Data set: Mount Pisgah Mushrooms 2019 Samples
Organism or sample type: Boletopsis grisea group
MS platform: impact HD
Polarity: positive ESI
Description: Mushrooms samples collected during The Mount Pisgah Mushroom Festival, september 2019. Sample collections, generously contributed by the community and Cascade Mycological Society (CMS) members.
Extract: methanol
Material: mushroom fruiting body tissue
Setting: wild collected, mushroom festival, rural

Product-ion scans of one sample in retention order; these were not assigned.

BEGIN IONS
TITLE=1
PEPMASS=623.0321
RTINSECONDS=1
623.0319 100
540.0040 93
477.9861 36
558.0145 28
475.9897 23
393.9637 20
455.9806 16
413.9703 15
415.9669 12
331.9455 11
541.0064 10
351.9512 6
289.9343 6
395.9637 5
END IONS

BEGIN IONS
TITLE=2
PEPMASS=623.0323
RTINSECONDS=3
623.0311 100
540.0034 88
477.9852 34
558.0145 26
475.9909 17
393.9632 16
455.9833 15
331.9437 10
413.9702 10
415.9680 8
541.0073 8
351.9522 6
289.9305 5
457.9803 5
END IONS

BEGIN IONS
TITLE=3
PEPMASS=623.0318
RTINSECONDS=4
623.0319 100
540.0043 90
477.9858 34
558.0148 26
475.9915 18
455.9822 18
393.9622 17
331.9445 11
413.9699 9
415.9665 8
541.0047 8
457.9803 6
351.9494 6
289.9339 5
END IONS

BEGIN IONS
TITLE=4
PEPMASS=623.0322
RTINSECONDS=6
623.0323 100
540.0037 80
477.9860 33
558.0146 26
475.9898 21
455.9833 17
393.9644 16
415.9652 12
413.9704 11
541.0042 9
331.9451 9
457.9780 6
351.9529 5
395.9621 4
END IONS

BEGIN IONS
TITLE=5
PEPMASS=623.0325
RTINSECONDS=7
623.0320 100
540.0037 91
558.0147 31
477.9854 31
393.9620 18
455.9811 17
475.9882 16
415.9666 11
541.0078 10
413.9697 9
331.9452 9
351.9531 8
457.9788 6
269.9251 4
END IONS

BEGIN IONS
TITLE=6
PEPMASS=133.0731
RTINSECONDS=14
70.0333 100
72.0499 45
73.9925 14
71.0367 11
97.0477 7
114.0767 7
73.0517 5
68.0181 5
133.0764 4
END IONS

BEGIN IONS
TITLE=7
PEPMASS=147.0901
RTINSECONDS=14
84.0513 100
84.0150 94
86.0665 18
72.0479 13
112.0834 4
85.0140 4
85.0546 4
130.0605 4
END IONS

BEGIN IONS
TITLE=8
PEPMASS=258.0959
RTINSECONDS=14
124.9749 100
104.0799 69
184.0540 60
86.0671 26
166.0419 18
98.9568 17
258.0973 6
END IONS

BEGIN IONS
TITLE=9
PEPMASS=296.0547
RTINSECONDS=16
104.0799 100
236.9787 25
86.0669 22
296.0535 15
175.0383 8
207.0271 6
161.9734 5
105.0835 5
230.1259 5
110.0456 4
END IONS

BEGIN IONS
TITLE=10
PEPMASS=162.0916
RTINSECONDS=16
162.0907 100
103.0116 83
102.0643 78
84.9990 39
84.0508 11
104.0171 7
116.0461 6
103.0630 5
END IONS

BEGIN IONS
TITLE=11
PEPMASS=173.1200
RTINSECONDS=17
114.0659 100
72.0493 45
113.0808 27
97.0475 11
156.0921 9
173.1203 9
END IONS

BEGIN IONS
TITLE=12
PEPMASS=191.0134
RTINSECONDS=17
84.0522 100
144.0800 27
130.0608 16
97.0466 9
85.0544 9
85.0352 7
100.0476 7
130.0241 7
74.0310 6
67.0211 5
72.0495 5
126.0673 5
101.0519 4
END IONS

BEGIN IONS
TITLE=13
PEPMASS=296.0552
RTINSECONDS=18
104.0798 100
86.0676 23
236.9774 19
296.0548 11
161.9735 6
175.0379 5
230.1228 4
END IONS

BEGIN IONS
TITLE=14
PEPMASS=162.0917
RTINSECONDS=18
102.0647 100
162.0916 95
103.0119 82
84.9994 65
116.0450 13
84.0516 11
72.0498 9
100.0495 8
84.0138 7
104.0185 5
138.9402 4
END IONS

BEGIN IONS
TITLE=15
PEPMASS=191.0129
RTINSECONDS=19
84.0512 100
144.0802 31
130.0613 15
85.0536 10
114.0762 8
100.0484 6
72.0493 5
87.0509 5
70.0332 4
END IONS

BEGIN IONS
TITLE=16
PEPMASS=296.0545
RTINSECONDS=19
104.0797 100
236.9783 31
86.0677 27
120.0552 17
230.1231 12
296.0546 9
114.0750 8
132.0770 7
207.0264 7
211.0008 6
105.0832 6
161.9737 6
166.0662 6
123.0298 6
END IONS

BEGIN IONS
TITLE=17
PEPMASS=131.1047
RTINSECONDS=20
72.0494 100
97.0475 18
86.0681 14
114.0769 9
84.0504 6
73.0520 5
70.0351 4
END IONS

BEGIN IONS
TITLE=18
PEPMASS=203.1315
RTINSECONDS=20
84.0510 100
84.9987 89
158.0957 55
144.0786 50
142.0632 28
114.0760 25
98.0683 25
97.0481 17
72.0494 13
70.0338 11
116.0442 9
159.0990 6
100.0475 5
102.0274 5
END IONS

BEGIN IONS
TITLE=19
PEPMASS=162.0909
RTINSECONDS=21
102.0641 100
162.0912 94
103.0114 61
84.9989 41
116.0444 30
84.0145 16
120.0549 15
102.0290 9
98.0320 8
70.0329 7
84.0513 4
60.0467 4
END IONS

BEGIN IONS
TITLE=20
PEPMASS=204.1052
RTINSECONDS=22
158.0959 100
84.9988 87
98.0684 41
144.0788 15
102.0275 10
84.0511 10
116.0447 8
88.0100 7
159.0995 5
204.1053 4
END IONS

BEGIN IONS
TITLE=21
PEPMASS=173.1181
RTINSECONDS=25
114.0654 100
72.0494 32
113.0806 13
97.0480 7
70.0328 7
156.0913 6
171.0921 6
131.0929 4
END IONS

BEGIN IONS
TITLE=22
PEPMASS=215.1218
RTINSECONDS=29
116.0446 100
70.0333 45
72.0492 31
84.0507 7
98.0674 6
112.0490 5
84.9981 5
86.0667 5
99.0160 4
115.0601 4
112.0862 4
END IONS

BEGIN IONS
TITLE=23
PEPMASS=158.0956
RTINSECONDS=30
70.0334 100
98.0681 89
158.0954 18
115.0283 14
130.0403 13
69.0388 13
68.0172 12
116.0437 12
100.0498 11
132.0567 11
117.0308 11
72.0496 10
98.0334 7
142.0427 6
END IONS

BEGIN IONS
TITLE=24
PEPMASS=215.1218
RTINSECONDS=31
116.0448 100
70.0333 44
72.0493 38
84.0506 10
98.0684 5
END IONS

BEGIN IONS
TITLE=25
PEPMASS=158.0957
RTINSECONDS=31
70.0333 100
98.0686 69
158.0958 21
130.0410 18
98.0321 18
117.0327 18
115.0270 17
69.0386 15
116.0453 13
132.0587 11
83.0434 10
68.0178 9
142.0404 9
84.0511 8
END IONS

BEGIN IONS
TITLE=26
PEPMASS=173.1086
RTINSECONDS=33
114.0653 100
72.0494 35
131.0935 11
113.0805 5
70.0335 5
END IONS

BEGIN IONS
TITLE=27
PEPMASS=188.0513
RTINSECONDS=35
118.0395 100
143.0497 67
146.0371 38
115.0280 36
144.0574 29
142.0425 23
86.0670 23
117.0324 21
91.0253 21
128.0826 13
170.0390 10
145.1111 9
84.0510 8
119.0427 7
END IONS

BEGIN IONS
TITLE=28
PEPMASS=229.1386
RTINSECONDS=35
116.0450 100
84.0512 100
84.9987 60
86.0670 59
126.0667 46
142.0637 40
70.0335 35
100.0484 10
144.0783 9
165.0813 8
187.0880 7
183.0937 7
130.0609 7
141.0798 6
END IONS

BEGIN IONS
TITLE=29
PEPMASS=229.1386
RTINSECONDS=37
84.0510 100
116.0449 99
84.9986 57
86.0672 49
126.0667 42
70.0332 35
142.0632 32
130.0622 8
187.0898 7
129.0774 7
138.0681 5
100.0481 5
85.0541 5
141.0784 4
END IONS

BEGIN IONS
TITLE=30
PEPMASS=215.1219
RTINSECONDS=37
116.0446 100
70.0333 47
72.0498 28
84.0515 11
98.0687 9
98.0317 8
128.0461 8
112.0851 7
117.0482 5
158.0584 5
102.0294 4
100.0475 4
82.0351 4
END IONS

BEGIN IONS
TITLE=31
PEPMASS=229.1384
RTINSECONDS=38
116.0445 100
84.0509 86
84.9991 52
86.0670 41
126.0670 38
142.0632 36
70.0337 35
130.0612 8
129.0777 7
187.0898 6
100.0480 6
169.0757 5
144.0799 5
84.0151 4
END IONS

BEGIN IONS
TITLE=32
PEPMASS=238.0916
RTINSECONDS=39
132.0565 100
192.0829 30
105.0427 24
130.0405 16
117.0314 13
133.0600 7
103.0268 6
119.0473 6
135.0567 5
115.0283 4
END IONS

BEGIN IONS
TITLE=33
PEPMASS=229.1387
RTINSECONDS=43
116.0448 100
86.0671 46
84.9990 45
70.0334 33
142.0629 21
84.0512 6
144.0779 5
69.0382 4
END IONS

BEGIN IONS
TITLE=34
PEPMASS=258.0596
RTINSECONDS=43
124.9753 100
184.0538 70
104.0796 59
220.9912 35
86.0669 35
114.0657 22
168.0824 20
180.0466 18
166.0756 18
124.0140 16
105.0429 15
84.0512 15
100.0484 14
154.0645 13
END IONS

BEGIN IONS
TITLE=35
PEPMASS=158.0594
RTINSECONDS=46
98.0317 100
70.0334 72
117.0320 65
72.0496 55
132.0567 41
130.0405 40
115.0271 31
69.0013 14
99.0163 14
77.0071 8
105.0442 8
68.0164 8
142.0438 7
116.0432 7
END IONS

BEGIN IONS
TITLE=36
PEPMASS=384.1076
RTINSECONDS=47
252.0581 100
162.0556 19
234.0466 17
136.0379 13
192.0330 12
253.0612 11
188.0419 10
206.0495 10
192.0832 7
116.0446 6
229.1390 4
END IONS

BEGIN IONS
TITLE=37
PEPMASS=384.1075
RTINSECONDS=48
252.0583 100
162.0562 19
234.0461 14
192.0827 13
192.0331 13
253.0608 12
136.0382 12
188.0419 11
206.0498 9
116.0447 7
229.1391 7
132.0564 6
384.1072 4
238.0905 4
END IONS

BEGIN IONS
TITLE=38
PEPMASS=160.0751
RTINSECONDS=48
72.0491 100
98.0321 44
130.0409 43
117.0318 39
115.0284 35
132.0572 34
70.0337 14
142.0439 11
143.0477 10
118.0345 9
99.0358 8
120.0299 7
140.0276 7
146.0734 7
END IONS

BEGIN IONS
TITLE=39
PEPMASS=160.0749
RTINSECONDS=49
72.0493 100
130.0405 49
98.0320 47
117.0315 37
132.0571 29
142.0422 27
115.0275 24
70.0334 14
99.0171 13
116.0268 11
131.0460 9
146.0731 7
158.0612 6
86.0299 5
END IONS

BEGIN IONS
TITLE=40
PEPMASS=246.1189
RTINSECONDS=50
200.1099 100
84.9986 93
142.0631 43
156.1161 29
96.0527 28
144.0428 20
132.0409 15
144.0790 15
124.0510 10
84.0507 9
100.0487 9
201.1134 9
114.0657 9
158.0587 9
END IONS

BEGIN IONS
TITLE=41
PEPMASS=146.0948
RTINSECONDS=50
91.0250 100
118.0391 77
117.0320 71
143.0503 48
70.0328 47
144.0563 33
86.0673 27
115.0291 26
85.0349 25
116.0298 13
84.0155 13
119.0417 11
92.0290 10
84.0499 8
END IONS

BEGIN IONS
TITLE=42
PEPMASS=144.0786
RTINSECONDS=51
115.0278 100
70.0338 80
117.0320 76
91.0249 67
85.0357 52
118.0379 40
142.0414 32
86.0666 20
84.0516 15
127.0287 14
116.0315 14
89.0102 13
128.0269 11
90.0171 11
END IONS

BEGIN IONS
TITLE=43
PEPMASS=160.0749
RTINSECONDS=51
72.0491 100
117.0316 65
98.0320 62
130.0404 58
132.0562 44
115.0280 41
142.0417 23
70.0345 21
146.0750 16
99.0152 11
140.0248 10
86.0306 9
147.0806 9
143.0454 9
END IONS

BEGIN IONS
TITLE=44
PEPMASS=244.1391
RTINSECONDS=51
84.9987 100
200.1099 45
142.0623 19
96.0525 12
144.0795 11
185.0610 10
156.1173 9
144.0427 8
84.0513 7
132.0416 7
114.0643 6
244.1384 5
199.0692 5
86.0310 4
END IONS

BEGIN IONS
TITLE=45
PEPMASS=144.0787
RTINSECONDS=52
70.0335 100
115.0280 98
117.0317 86
85.0354 72
91.0253 60
142.0423 43
118.0392 36
86.0673 26
116.0316 23
84.0506 15
89.0094 14
127.0299 14
128.0248 11
90.0172 11
END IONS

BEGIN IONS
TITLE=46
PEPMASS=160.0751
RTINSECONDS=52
72.0490 100
117.0310 64
130.0411 59
132.0568 56
98.0311 50
115.0285 42
144.0579 21
142.0429 17
143.0482 14
70.0331 14
146.0725 14
86.0316 11
131.0441 11
158.0593 10
END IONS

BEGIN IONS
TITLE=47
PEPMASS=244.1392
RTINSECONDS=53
84.9987 100
200.1104 27
142.0634 13
144.0790 12
156.1161 8
185.0610 8
96.0530 8
83.0191 5
132.0416 5
244.1377 5
84.0516 5
144.0433 4
199.0684 4
END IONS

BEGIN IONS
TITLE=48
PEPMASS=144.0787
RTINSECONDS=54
115.0283 100
70.0334 91
117.0320 66
91.0254 56
85.0351 40
142.0408 28
116.0336 24
89.0091 23
118.0387 21
86.0670 20
127.0292 16
128.0268 13
90.0181 10
84.0506 8
END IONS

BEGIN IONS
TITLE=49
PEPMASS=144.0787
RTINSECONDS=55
115.0280 100
117.0321 74
70.0336 68
91.0255 59
85.0350 41
118.0396 41
142.0414 27
116.0331 23
86.0666 21
128.0250 17
127.0304 12
90.0169 12
89.0096 10
84.0512 9
END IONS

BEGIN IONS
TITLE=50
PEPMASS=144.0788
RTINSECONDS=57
115.0281 100
117.0319 66
70.0332 64
91.0255 49
85.0353 32
142.0417 28
118.0393 25
116.0292 18
86.0678 15
127.0297 14
89.0093 12
128.0258 9
92.0297 6
141.0327 6
END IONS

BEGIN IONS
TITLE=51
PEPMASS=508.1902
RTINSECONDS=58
188.0515 100
146.0372 17
205.0791 15
189.0544 14
159.0693 4
229.1384 4
192.0831 4
END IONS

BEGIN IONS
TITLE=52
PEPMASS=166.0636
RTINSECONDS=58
120.0553 100
103.0268 76
93.0404 10
77.0084 8
91.0259 6
121.0584 6
118.0391 5
79.0252 5
105.0176 4
END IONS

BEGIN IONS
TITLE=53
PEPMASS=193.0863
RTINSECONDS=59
132.0564 100
117.0315 91
105.0425 91
130.0406 77
91.0251 33
103.0265 28
115.0278 26
118.0380 21
119.0464 19
131.0464 17
133.0596 11
106.0460 9
104.0327 9
79.0240 7
END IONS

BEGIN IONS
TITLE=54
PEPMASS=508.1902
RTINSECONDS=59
188.0514 100
146.0373 17
189.0547 14
205.0791 13
192.0827 5
229.1387 4
END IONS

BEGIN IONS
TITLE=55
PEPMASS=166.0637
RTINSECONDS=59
120.0552 100
103.0263 64
91.0259 12
95.0210 11
121.0594 8
104.0280 7
105.0164 7
77.0063 6
107.0225 5
164.0535 4
END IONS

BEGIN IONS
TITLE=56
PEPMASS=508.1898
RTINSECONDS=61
188.0515 100
146.0371 18
189.0549 15
205.0794 15
192.0831 6
116.0445 5
144.0574 4
229.1383 4
END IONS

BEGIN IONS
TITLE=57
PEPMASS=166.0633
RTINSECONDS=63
120.0547 100
103.0269 73
91.0263 13
77.0076 10
79.0245 7
121.0557 4
END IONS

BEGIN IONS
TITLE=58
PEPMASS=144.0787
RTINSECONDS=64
70.0334 100
85.0358 66
115.0279 63
117.0320 40
91.0254 37
142.0428 23
118.0397 16
116.0319 15
127.0296 14
84.0508 8
90.0168 7
89.0100 7
128.0278 6
86.0351 6
END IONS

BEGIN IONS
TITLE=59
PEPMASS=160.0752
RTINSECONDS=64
72.0491 100
144.0572 34
117.0337 14
143.0503 14
115.0292 12
132.0563 8
98.0320 8
99.0166 7
130.0411 6
142.0419 6
118.0355 5
155.0397 5
91.0252 5
END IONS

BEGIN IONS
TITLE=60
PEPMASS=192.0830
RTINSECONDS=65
105.0426 100
117.0316 96
132.0562 88
130.0406 81
91.0253 42
115.0284 26
103.0265 23
119.0467 18
118.0379 17
162.0337 15
131.0468 14
144.0216 9
133.0593 8
104.0324 8
END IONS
